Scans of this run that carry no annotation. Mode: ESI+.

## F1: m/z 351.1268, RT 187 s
strong (>30%): 137.062 165.057
medium (5-30%): 126.024 166.059 253.162 290.067
weak (<5%): 138.062 157.070 197.099

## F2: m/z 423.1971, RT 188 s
strong (>30%): 123.084 129.104 187.081 189.123 206.156 235.083 254.159
medium (5-30%): 95.091 130.090 171.090 182.083 183.116 184.114 188.082 213.122 225.170 231.146 255.162 296.172 317.186 318.156 381.197

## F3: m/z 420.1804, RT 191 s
strong (>30%): 164.145 206.152 224.164 252.160 377.172
medium (5-30%): 123.078 126.024 144.085 165.150 167.068 178.161 185.084 189.123 207.143 232.095 250.146 252.125 253.162 267.166 331.168 342.138 378.172

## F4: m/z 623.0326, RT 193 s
strong (>30%): 477.991 540.007 558.016 623.032
medium (5-30%): 287.947 289.942 291.935 331.952 333.946 351.962 353.957 393.970 413.980 415.972 455.985 457.980 475.993 478.984 541.007
weak (<5%): 329.960 373.971 414.968

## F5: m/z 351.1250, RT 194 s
strong (>30%): 133.068 157.066 159.082 183.081 197.096 213.025 213.128 227.147 253.159
medium (5-30%): 107.090 137.061 145.065 158.068 160.086 172.081 185.093 198.102 211.109 237.026 239.034 253.121 254.167

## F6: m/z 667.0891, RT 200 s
strong (>30%): 622.032
medium (5-30%): 126.029 147.992 161.100 161.144 201.127 225.115 226.120 227.119 256.159 267.125 276.121 301.120 332.116 334.127 351.967 385.186 450.160 539.995 623.023 665.336 665.377

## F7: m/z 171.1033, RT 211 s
strong (>30%): 111.049
medium (5-30%): 97.071 110.077 111.021 112.051 122.017 125.062 127.005
weak (<5%): 109.099 153.099

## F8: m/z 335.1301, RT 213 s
strong (>30%): 159.083 239.040
medium (5-30%): 95.088 109.106 114.070 133.067 145.067 160.085 185.098 213.025
weak (<5%): 105.073 144.062 144.105 173.081 215.013

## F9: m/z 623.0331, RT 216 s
strong (>30%): 477.987 540.005 558.016 623.032
medium (5-30%): 287.952 289.939 329.961 331.954 351.959 393.969 395.966 413.982 415.974 455.987 457.984 475.995 478.985 541.005 559.024
weak (<5%): 125.995 352.948 373.962

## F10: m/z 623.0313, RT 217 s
strong (>30%): 477.987 540.007 558.014 623.031
medium (5-30%): 287.948 289.942 290.923 291.939 331.952 351.962 353.953 393.968 413.973 415.969 416.967 455.987 457.988 475.992 541.010
weak (<5%): 309.954 371.963 395.962

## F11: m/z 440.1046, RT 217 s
strong (>30%): 422.087 440.105
medium (5-30%): 321.100 351.106 352.123 422.026 423.082
weak (<5%): 198.130 227.985 243.976 250.935 254.002 303.074 321.051 333.095 358.272 398.092 400.106 404.096 413.104 414.076 418.141

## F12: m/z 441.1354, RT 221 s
strong (>30%): 400.108 418.118
medium (5-30%): 199.991 308.118 382.100 401.113 402.106 419.125 420.111 423.128 436.131

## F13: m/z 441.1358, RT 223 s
strong (>30%): 400.108 418.117
medium (5-30%): 199.994 218.007 308.116 343.041 382.095 383.104 401.109 402.085 419.120 420.122 423.126 436.131 441.138
weak (<5%): 250.941 418.043

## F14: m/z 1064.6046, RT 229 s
strong (>30%): 462.267 480.277 498.287 499.291 516.297 984.646
medium (5-30%): 433.332 463.270 464.268 481.280 482.275 500.288 517.302 518.303 985.652 986.657 1064.608
weak (<5%): 415.320

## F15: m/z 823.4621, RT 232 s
strong (>30%): 415.319 433.330
medium (5-30%): 397.308 416.322 434.333 435.337 451.340 452.343 469.350 495.275 513.287 514.290 531.298 549.308
weak (<5%): 417.327 470.353

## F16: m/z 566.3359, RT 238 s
strong (>30%): 253.195 397.309 415.320 416.321
medium (5-30%): 135.120 159.106 199.149 215.181 254.198 281.228 361.285 379.301 380.303 398.311 433.331 434.324 469.346 533.219
weak (<5%): 141.086 241.196 417.324

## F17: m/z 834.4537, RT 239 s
strong (>30%): 415.320 416.322 433.329 434.334 469.349 473.323 491.334
medium (5-30%): 397.311 417.326 451.339 452.343 470.352 474.323 486.378 492.334 495.272 513.286 531.294 549.308 566.337 571.288 572.289

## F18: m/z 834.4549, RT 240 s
strong (>30%): 415.321 416.324 433.330 469.349 473.322 491.332
medium (5-30%): 397.312 434.333 451.344 452.340 470.355 474.329 486.375 492.340 495.274 513.289 514.294 531.297 549.308 566.337 571.291 572.296

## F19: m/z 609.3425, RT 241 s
strong (>30%): 397.310 415.318 433.330
medium (5-30%): 215.181 253.196 254.195 361.288 379.298 398.307 416.324 434.330
weak (<5%): 227.180 323.275 380.309 417.310 417.333

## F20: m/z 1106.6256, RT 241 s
strong (>30%): 415.319 433.332 451.340 469.351 513.287 566.335 571.292 937.701 1017.658 1018.670 1039.640
medium (5-30%): 416.323 434.334 470.355 473.322 491.334 531.300 549.306 938.710 1019.656 1040.633 1097.615

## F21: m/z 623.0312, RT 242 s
strong (>30%): 477.989 540.007 558.018 623.032
medium (5-30%): 289.944 331.954 351.959 393.971 413.977 415.972 455.988 457.983 475.993 478.987 541.010
weak (<5%): 287.946 311.949 333.952 353.957 395.966 559.020

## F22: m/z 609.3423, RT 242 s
strong (>30%): 415.319 433.328
medium (5-30%): 159.102 253.192 379.299 397.310 398.313 416.326 434.334
weak (<5%): 255.213 281.225 417.319

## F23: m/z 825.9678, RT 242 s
strong (>30%): 415.319 416.322 433.329
medium (5-30%): 397.309 417.326 434.333 435.336 451.341 452.345 469.350 495.275 513.286 514.290 531.298 549.308
weak (<5%): 470.353

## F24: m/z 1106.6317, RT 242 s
strong (>30%): 415.318 433.330 434.334 451.342 469.351 513.286 549.310 566.335 571.290 937.703 938.700 1017.656 1018.662 1039.640
medium (5-30%): 416.324 470.356 473.325 486.375 491.330 531.301 1019.671 1040.644

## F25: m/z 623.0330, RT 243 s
strong (>30%): 477.990 540.006 558.017 623.032
medium (5-30%): 287.949 289.941 290.925 291.939 331.953 333.949 351.957 353.960 393.970 413.976 415.973 455.989 457.985 475.992 478.986 541.009
weak (<5%): 329.957 373.965

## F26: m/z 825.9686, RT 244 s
strong (>30%): 415.319 416.322 433.329 434.333
medium (5-30%): 397.309 417.325 435.336 451.341 452.343 469.352 495.276 513.287 514.290 531.297 549.308
weak (<5%): 470.355

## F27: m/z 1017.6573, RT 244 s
strong (>30%): 415.319 416.323 433.330
medium (5-30%): 159.102 379.297 397.319 398.310 416.261 417.326 433.266 434.329 451.341 469.340 470.361 513.293
weak (<5%): 253.199 323.274 434.284 495.269

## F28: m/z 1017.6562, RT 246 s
strong (>30%): 415.321 416.327 433.329
medium (5-30%): 159.107 253.192 379.298 397.304 398.317 415.234 417.320 433.246 434.334 451.342 469.350 470.357 513.281 938.686
weak (<5%): 361.285 367.297

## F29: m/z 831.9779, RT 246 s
strong (>30%): 415.319 433.330 469.349 473.323 491.334
medium (5-30%): 397.311 416.323 434.334 435.341 451.343 452.342 470.357 474.330 486.383 487.376 492.338 495.274 513.282 531.295 549.309 566.336 571.291

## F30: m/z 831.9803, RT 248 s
strong (>30%): 415.319 433.330 469.354 473.323 491.334
medium (5-30%): 397.309 416.323 434.334 451.341 452.343 470.356 474.326 486.374 492.337 495.275 513.285 514.290 531.301 549.306 566.338 571.292 572.293

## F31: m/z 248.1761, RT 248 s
strong (>30%): 105.072 133.067 159.094 188.120
medium (5-30%): 103.061 105.043 106.078 128.034 131.088 132.059 133.130 134.071 157.106 160.100 170.116 189.125
weak (<5%): 117.043 132.083 145.085 151.123 158.079 189.084

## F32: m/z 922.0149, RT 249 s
strong (>30%): 415.321 433.330 922.019
medium (5-30%): 397.305 415.249 416.324 433.259 434.335 451.339 469.324 469.356 473.324 491.332 492.351 495.271 513.283 531.296 549.312 571.292
weak (<5%): 373.174 470.346 474.327

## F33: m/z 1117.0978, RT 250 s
strong (>30%): 415.319 433.329 434.332 451.338 469.352 486.374 513.293 549.306 566.337 567.339 571.291 1017.667
medium (5-30%): 416.324 473.318 487.381 491.334 514.284 531.298 568.335 937.694 1018.662 1039.643

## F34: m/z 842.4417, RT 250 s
strong (>30%): 415.316 416.321 433.333 434.332
medium (5-30%): 253.189 379.302 397.314 416.273 435.337 451.343 469.353 470.352 473.317 491.334 495.280 507.310 513.281 549.300 566.335 571.291 572.281 587.260

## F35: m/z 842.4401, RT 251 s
strong (>30%): 415.321 433.330
medium (5-30%): 397.305 416.324 417.330 434.333 451.346 469.308 469.357 473.328 486.384 491.331 495.276 513.283 514.305 531.306 566.337 571.284 587.255
weak (<5%): 159.108 379.301 474.306

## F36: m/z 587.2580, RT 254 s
strong (>30%): 587.258
medium (5-30%): 569.250
weak (<5%): 202.174 213.162 236.123 397.304 412.268 412.314 415.291 415.325 431.241 451.346 473.288 507.310 522.219 530.223 539.240 540.238 551.244 558.023 570.258 571.209

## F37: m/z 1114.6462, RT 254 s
strong (>30%): 415.320 433.331 469.352 491.335 566.339
medium (5-30%): 397.309 416.322 434.332 451.335 452.347 470.357 473.322 486.376 487.381 492.331 495.271 513.286 531.304 549.309 567.340 571.287 937.708

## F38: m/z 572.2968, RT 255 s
strong (>30%): 491.333 492.337
medium (5-30%): 473.322 474.328 493.336

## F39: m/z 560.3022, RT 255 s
strong (>30%): 415.320 473.322 491.333 492.337
medium (5-30%): 253.198 397.311 398.316 416.321 433.331 434.328 474.324 493.343
weak (<5%): 254.204 255.206 379.305

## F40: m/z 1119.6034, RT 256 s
strong (>30%): 415.319 416.324 433.328 434.336 451.343 469.350 473.324 491.334 513.285 566.336 567.342 571.287 1039.640
medium (5-30%): 470.352 486.373 549.304 568.340 572.287 574.338 1017.669 1018.659 1040.646

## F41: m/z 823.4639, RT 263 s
strong (>30%): 415.319 416.323 433.329 434.333
medium (5-30%): 397.310 417.326 435.337 451.340 452.344 469.351 495.277 513.287 514.290 531.299 549.306
weak (<5%): 470.356

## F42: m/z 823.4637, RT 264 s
strong (>30%): 415.319 416.322 433.330 434.333
medium (5-30%): 397.308 435.337 451.339 469.351 495.276 513.287 514.292 531.297 549.309
weak (<5%): 417.326 452.347

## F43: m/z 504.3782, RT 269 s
strong (>30%): 504.378
weak (<5%): 468.355 486.369 487.373 488.378

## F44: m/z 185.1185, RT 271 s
strong (>30%): 111.048
medium (5-30%): 105.073 107.089 109.067 112.050 125.099 135.082 153.092
weak (<5%): 124.094 125.063 167.113

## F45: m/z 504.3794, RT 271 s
strong (>30%): 504.377
weak (<5%): 149.135 157.097 162.022 181.162 183.117 215.177 274.184 448.334 466.342 486.365 487.381 488.388

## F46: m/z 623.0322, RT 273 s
strong (>30%): 477.989 540.007 558.016 623.030
medium (5-30%): 287.943 289.938 291.938 331.954 351.960 393.969 413.972 415.973 455.987 457.990 475.994 478.983 541.003
weak (<5%): 247.931 269.936 333.950 352.944 559.026

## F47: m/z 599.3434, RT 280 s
strong (>30%): 545.310 546.316
medium (5-30%): 145.107 159.120 185.132 199.151 213.165 291.110 435.201 436.203 437.213 451.237 503.263 547.316
weak (<5%): 161.134 227.178 383.176 423.201 449.222

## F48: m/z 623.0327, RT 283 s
strong (>30%): 477.989 540.006 558.015 623.031
medium (5-30%): 289.943 331.953 351.958 393.970 413.976 415.972 455.987 457.986 475.993 541.011
weak (<5%): 269.936 353.955 559.019

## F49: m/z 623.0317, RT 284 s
strong (>30%): 477.988 540.006 558.016 623.033
medium (5-30%): 289.944 331.953 351.960 393.970 413.978 415.973 455.987 457.986 475.995 541.010
weak (<5%): 291.940 329.960 353.953 373.965 416.958 478.986 559.022

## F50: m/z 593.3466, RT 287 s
strong (>30%): 399.322 417.331
medium (5-30%): 201.164 203.178 213.165 215.181 241.198 253.195 255.213 283.239 363.306 381.311 400.271 400.329 401.335 418.342 479.283
weak (<5%): 145.104 147.119 227.182 382.317 417.261

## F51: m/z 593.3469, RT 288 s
strong (>30%): 381.315 399.326 417.335
medium (5-30%): 147.121 159.112 163.150 175.150 189.170 201.161 213.168 215.179 227.178 253.188 255.208 283.239 363.307 382.320 400.323 418.335 461.276 479.278
weak (<5%): 145.103

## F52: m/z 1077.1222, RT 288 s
strong (>30%): 417.337 433.328 479.282 497.292 498.295 515.304 533.315 555.292
medium (5-30%): 399.326 415.319 418.331 435.348 451.342 457.328 470.377 475.342 513.285 534.319 549.310 550.337 985.665 1007.653

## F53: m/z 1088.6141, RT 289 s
strong (>30%): 417.334 457.327 475.338 476.342 555.297
medium (5-30%): 399.322 400.327 418.344 439.316 458.328 470.380 471.389 479.285 497.290 498.295 502.296 515.304 537.285 555.217 556.297 557.291 1007.637

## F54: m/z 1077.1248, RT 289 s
strong (>30%): 417.335 433.334 479.280 497.294 515.303 533.311 555.295
medium (5-30%): 399.326 415.320 418.340 451.346 457.330 469.351 470.383 475.341 498.293 499.296 513.285 549.314 550.341 985.675 1001.661

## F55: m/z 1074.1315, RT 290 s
strong (>30%): 417.336 479.284 497.292 498.303 533.316 534.319 555.293
medium (5-30%): 399.322 400.332 415.323 417.277 418.339 433.329 435.349 457.331 475.339 495.272 515.308 516.317 550.337 985.664 1001.670

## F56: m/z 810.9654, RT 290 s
strong (>30%): 399.323 417.333 418.337 457.329 475.340 497.297 555.295
medium (5-30%): 381.310 400.306 400.332 415.325 433.332 458.329 476.340 479.223 479.289 480.290 498.278 515.298 533.316 537.260 556.297

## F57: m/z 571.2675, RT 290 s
strong (>30%): 475.336 491.333 571.263
medium (5-30%): 137.047 140.083 455.319 457.327 473.324 474.325 476.346 489.354 492.331 515.332 516.353 535.236 553.247 554.252 569.249
weak (<5%): 253.198 397.312 471.341 493.351

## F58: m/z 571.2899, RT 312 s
strong (>30%): 491.332
medium (5-30%): 453.326 471.348 473.326 489.358 492.335 493.335
weak (<5%): 253.201 474.329 518.328

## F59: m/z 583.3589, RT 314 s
strong (>30%): 199.021 217.032 390.345
medium (5-30%): 163.004 218.037 391.350 433.285 580.326 583.367
weak (<5%): 199.143 390.257

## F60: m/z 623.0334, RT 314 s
strong (>30%): 477.988 540.007 623.031
medium (5-30%): 269.941 289.943 291.940 292.923 311.949 329.957 331.954 333.955 351.958 393.971 413.973 415.972 455.976 457.983 475.995 478.982 541.014 558.017 559.016

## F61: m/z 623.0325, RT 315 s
strong (>30%): 477.988 540.007 558.013 623.034
medium (5-30%): 287.951 289.942 329.959 331.954 333.954 351.957 353.955 393.972 413.976 415.970 455.990 457.989 475.994 478.974 478.992 541.005
weak (<5%): 267.949 373.961

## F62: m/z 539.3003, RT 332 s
strong (>30%): 184.074
medium (5-30%): 104.111 125.004 441.331 442.336 459.344

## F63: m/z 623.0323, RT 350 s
strong (>30%): 477.989 540.006 558.014 623.030
medium (5-30%): 245.939 269.939 290.928 329.960 331.955 333.942 351.955 353.959 393.969 395.954 413.974 415.973 416.956 455.992 457.987 475.992 478.985 541.016

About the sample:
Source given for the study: animalia
Mass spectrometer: maXis
Preparation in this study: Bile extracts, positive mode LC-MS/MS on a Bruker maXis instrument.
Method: positive mode LC-MS/MS, maXis
Material: bile
Data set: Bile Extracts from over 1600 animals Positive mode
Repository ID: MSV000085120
